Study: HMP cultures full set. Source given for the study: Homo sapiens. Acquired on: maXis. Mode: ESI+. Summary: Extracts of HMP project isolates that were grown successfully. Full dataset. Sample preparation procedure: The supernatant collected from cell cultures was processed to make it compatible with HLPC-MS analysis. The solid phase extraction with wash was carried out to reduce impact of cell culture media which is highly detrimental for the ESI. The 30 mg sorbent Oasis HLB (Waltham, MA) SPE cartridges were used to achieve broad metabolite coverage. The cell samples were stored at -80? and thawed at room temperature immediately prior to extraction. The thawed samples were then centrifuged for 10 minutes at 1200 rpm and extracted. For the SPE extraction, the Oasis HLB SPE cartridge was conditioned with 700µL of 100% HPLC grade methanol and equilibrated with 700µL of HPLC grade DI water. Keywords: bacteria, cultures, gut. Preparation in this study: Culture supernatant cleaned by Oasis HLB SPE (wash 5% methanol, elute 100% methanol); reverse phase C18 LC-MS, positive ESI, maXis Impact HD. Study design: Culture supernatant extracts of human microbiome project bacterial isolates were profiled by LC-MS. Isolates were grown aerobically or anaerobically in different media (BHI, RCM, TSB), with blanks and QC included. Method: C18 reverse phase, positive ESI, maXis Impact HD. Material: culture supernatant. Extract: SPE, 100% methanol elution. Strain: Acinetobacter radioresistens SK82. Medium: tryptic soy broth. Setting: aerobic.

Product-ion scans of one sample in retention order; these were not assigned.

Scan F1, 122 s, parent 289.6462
130.061;1000 86.089;794 120.076;302 175.105;148 84.037;126 131.065;125 171.113;122 129.096;116 245.126;63 118.083;60 139.085;57 87.094;49 120.046;48 132.079;47 141.061;46 110.063;45 217.137;45 288.131;42 98.052;39 185.089;38 217.084;38 167.080;37.

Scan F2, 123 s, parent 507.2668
507.266;1000 110.066;390 244.165;260 84.074;95 129.097;92 266.162;77 148.057;67 147.108;41 395.206;38 372.182;34 245.165;33 314.175;33 420.214;32 377.195;32 84.036;32 86.089;31 217.129;27 102.048;26 498.259;26 130.081;25 244.130;25 248.147;24.

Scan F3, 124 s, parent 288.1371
130.061;1000 86.088;431 120.075;248 288.136;133 175.105;119 116.064;119 245.128;107 84.037;105 106.046;105 171.110;92 131.064;83 129.099;74 110.066;69 84.074;59 157.092;59 217.084;53 143.111;53 199.071;51 158.095;49 217.133;48 127.085;48 195.114;44.

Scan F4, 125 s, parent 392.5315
110.065;1000 84.074;591 244.165;543 120.076;354 338.849;250 129.098;229 374.855;213 371.691;196 380.859;194 335.651;191 322.175;186 386.864;173 245.122;172 147.108;168 116.065;160 86.090;159 217.131;154 244.129;141 312.152;134 233.129;130 372.188;130 130.081;127.

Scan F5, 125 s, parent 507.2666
507.266;1000 110.066;375 244.165;253 129.097;115 266.161;83 84.073;69 147.109;57 395.204;47 226.155;37 245.167;35 377.192;35 498.259;31 248.149;29 420.215;28 155.090;27 217.133;26 130.081;26 488.288;26 371.692;25 434.716;25 83.053;22 385.688;22.

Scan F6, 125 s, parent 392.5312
110.065;1000 84.074;532 244.164;480 120.076;477 129.097;259 245.114;238 374.854;227 352.184;211 155.090;188 147.110;175 371.691;167 386.862;158 298.156;148 320.164;148 84.037;136 123.051;135 312.154;135 111.068;132 338.846;132 173.089;131 217.132;124 223.107;124.

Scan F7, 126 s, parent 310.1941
136.071;1000 235.143;398 147.109;209 183.150;205 84.074;174 86.089;136 137.074;133 120.076;128 211.144;127 91.048;125 119.044;121 130.083;121 260.198;112 156.075;104 84.038;84 236.147;79 129.096;75 305.097;67 179.122;57 169.130;47 116.065;47 268.153;45.

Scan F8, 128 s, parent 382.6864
244.164;1000 196.058;450 167.078;448 341.681;336 195.074;315 110.066;299 259.074;286 217.129;260 84.037;239 102.048;233 363.177;208 147.109;204 350.686;164 178.046;146 84.074;145 155.089;135 342.182;132 130.082;131 185.088;127 120.075;127 245.167;122 266.123;109.

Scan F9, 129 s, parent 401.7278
244.128;1000 84.074;352 147.072;281 299.209;243 136.071;221 129.098;190 227.102;159 130.045;135 396.262;119 245.131;100 181.131;94 281.198;91 261.123;90 183.147;77 233.129;72 155.114;53 300.211;41 200.138;40 101.102;39 183.112;37 84.037;35 182.128;34.

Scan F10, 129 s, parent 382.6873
244.165;1000 167.079;405 196.059;339 341.683;294 195.074;283 110.065;276 259.074;242 84.037;240 217.130;229 102.049;223 84.073;182 363.179;181 147.109;178 185.090;158 120.076;153 129.098;116 178.047;116 213.085;113 350.687;111 130.082;108 245.167;104 155.090;97.

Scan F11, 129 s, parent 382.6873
244.165;1000 167.079;375 341.682;315 259.074;313 196.059;308 195.074;235 217.129;222 363.178;201 110.066;178 147.109;151 102.049;147 84.037;147 185.089;138 342.184;118 277.085;111 315.152;111 213.086;99 245.167;97 84.074;95 266.124;93 245.129;88 350.688;87.

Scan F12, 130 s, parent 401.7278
244.128;1000 84.074;468 136.072;313 147.073;305 129.097;258 299.207;243 130.045;147 396.261;121 227.102;110 181.131;98 245.132;97 281.197;87 261.123;76 183.147;71 200.138;68 182.127;60 233.127;60 84.037;57 155.113;55 282.182;53 115.081;46 86.090;46.

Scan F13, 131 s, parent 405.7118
136.071;1000 244.128;391 129.098;157 120.075;135 181.095;116 147.072;112 119.044;110 91.047;109 147.040;106 84.074;90 391.197;78 233.163;75 137.075;71 84.037;70 86.089;62 405.712;62 130.046;61 292.131;57 245.130;48 239.151;47 227.101;43 240.134;42.

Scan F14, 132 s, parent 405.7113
136.071;1000 244.128;442 129.097;241 120.076;178 91.047;138 147.072;136 86.090;132 181.095;127 119.044;118 84.073;106 84.037;94 147.041;86 137.074;86 233.164;81 391.198;70 292.128;64 130.045;62 110.065;61 227.101;60 245.129;55 261.157;53 405.710;45.

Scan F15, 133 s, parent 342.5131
84.074;1000 244.165;830 86.089;803 95.054;640 129.096;593 122.065;516 120.076;501 147.109;391 110.065;315 84.037;281 232.127;279 245.166;252 104.046;246 217.134;239 142.119;207 136.071;201 116.065;193 156.073;183 304.155;181 246.119;179 245.127;179 130.099;165.

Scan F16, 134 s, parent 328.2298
229.158;1000 328.230;225 230.161;130 197.130;124 169.134;81 136.074;54 86.091;52 185.166;38 183.150;21.

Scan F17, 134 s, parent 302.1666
197.130;1000 136.074;927 244.133;786 130.048;774 84.039;693 227.107;440 169.134;380 261.127;374 147.076;319 233.131;312 215.130;235 86.091;231 84.076;197 129.101;179 137.075;155 245.135;143 198.132;142 101.068;124 228.110;120 102.050;112 116.067;107 120.078;104.

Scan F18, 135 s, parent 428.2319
380.185;1000 110.070;693 217.124;516 269.116;451 380.686;345 86.092;314 397.178;233 166.063;214 84.040;212 314.182;209 101.068;206 296.170;190 266.132;184 155.094;178 252.088;166 235.125;143 363.191;130 183.154;121 381.189;119 207.128;118 241.119;113 199.112;113.

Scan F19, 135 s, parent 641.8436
314.181;1000 641.843;637 217.124;387 269.114;321 397.178;219 235.125;197 110.070;182 485.257;149 315.184;139 363.190;124 266.133;120 166.063;119 533.785;113 485.756;109 207.128;81 252.087;75 155.092;71 148.087;66 241.118;66 101.068;62 534.285;59 398.182;53.

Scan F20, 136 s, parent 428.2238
380.177;1000 110.067;643 217.120;544 86.090;497 269.110;446 380.678;432 84.038;254 296.165;237 155.092;209 397.172;206 314.173;199 101.067;195 166.060;173 183.150;164 235.121;161 381.177;152 266.126;151 363.184;140 366.182;127 203.099;124 129.099;120 104.049;116.

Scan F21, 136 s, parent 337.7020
116.067;1000 84.075;499 136.073;443 299.212;317 129.100;289 86.091;193 120.078;160 110.067;149 244.169;146 181.133;110 233.130;84 147.110;79 281.202;79 117.069;72 261.127;66 200.141;61 282.187;49 300.214;48 183.151;45 226.134;43 182.131;43 84.039;43.

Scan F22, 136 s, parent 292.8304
120.077;1000 84.074;870 244.167;766 129.100;734 217.133;281 86.091;266 147.112;258 110.067;250 240.137;223 104.048;221 130.084;204 226.155;194 121.080;182 84.038;176 167.082;126 245.165;114 103.050;112 101.102;105 181.135;97 148.114;90 258.144;89 267.107;89.

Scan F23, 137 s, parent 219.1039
120.072;1000 219.103;450 191.110;184 146.087;126 121.074;74 110.062;66 128.048;63 86.087;57 174.082;55 147.090;51 143.115;40 132.093;39 103.041;31 113.023;30 175.106;28 91.045;27 173.119;24 174.052;23 141.095;21.

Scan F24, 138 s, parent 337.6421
244.101;1000 143.098;752 233.101;197 147.056;195 130.031;176 171.091;164 261.094;142 245.104;141 136.056;119 227.076;102 84.028;85 144.101;70 268.135;45 234.105;28 262.098;25 115.068;21.

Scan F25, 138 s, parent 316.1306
272.104;1000 129.083;589 120.062;371 84.028;357 86.080;302 130.031;253 84.065;250 229.127;248 200.126;233 183.102;227 112.069;149 188.069;143 240.108;142 273.108;127 213.063;123 115.070;119 227.085;118 104.034;113 141.082;93 110.054;86 222.097;81 255.081;75.

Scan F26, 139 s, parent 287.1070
116.043;1000 214.088;612 142.067;328 120.053;177 186.097;146 127.058;103 86.073;96 169.073;93 112.060;93 110.045;83 117.048;64 197.064;62 215.090;62 113.043;58 84.058;51 155.048;48 156.060;40 157.075;40 128.061;28 129.076;28 217.095;25 183.112;24.

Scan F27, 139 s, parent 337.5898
244.063;1000 143.076;768 130.011;217 147.034;200 171.065;195 136.036;186 233.065;160 245.067;158 227.042;135 261.054;132 84.015;118 120.043;77 86.067;65 268.095;55 144.079;54 262.056;33 166.042;33 115.050;33 110.037;32 84.051;26 129.063;24 104.021;23.

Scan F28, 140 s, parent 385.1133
215.064;1000 272.066;305 127.038;178 155.025;128 385.113;117 86.060;111 216.067;106 273.068;45 268.074;44 169.074;42 171.052;35 339.125;29 143.064;20.

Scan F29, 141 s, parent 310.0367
244.062;1000 104.003;774 245.044;155 217.041;146 147.047;122 84.039;121 120.025;113 226.059;88 129.044;83 286.045;79 130.027;69 105.006;46 199.030;39 105.998;39 310.038;38 251.016;23 246.026;23 201.019;22 278.999;22 218.044;20.

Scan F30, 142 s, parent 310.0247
244.054;1000 103.999;799 120.020;259 84.035;177 147.040;168 217.032;149 129.040;138 245.038;137 245.051;121 130.022;120 226.050;105 251.004;92 278.989;85 129.986;85 105.001;68 116.014;61 199.022;57 130.001;56 83.997;50 244.017;48 206.002;46 86.049;45.
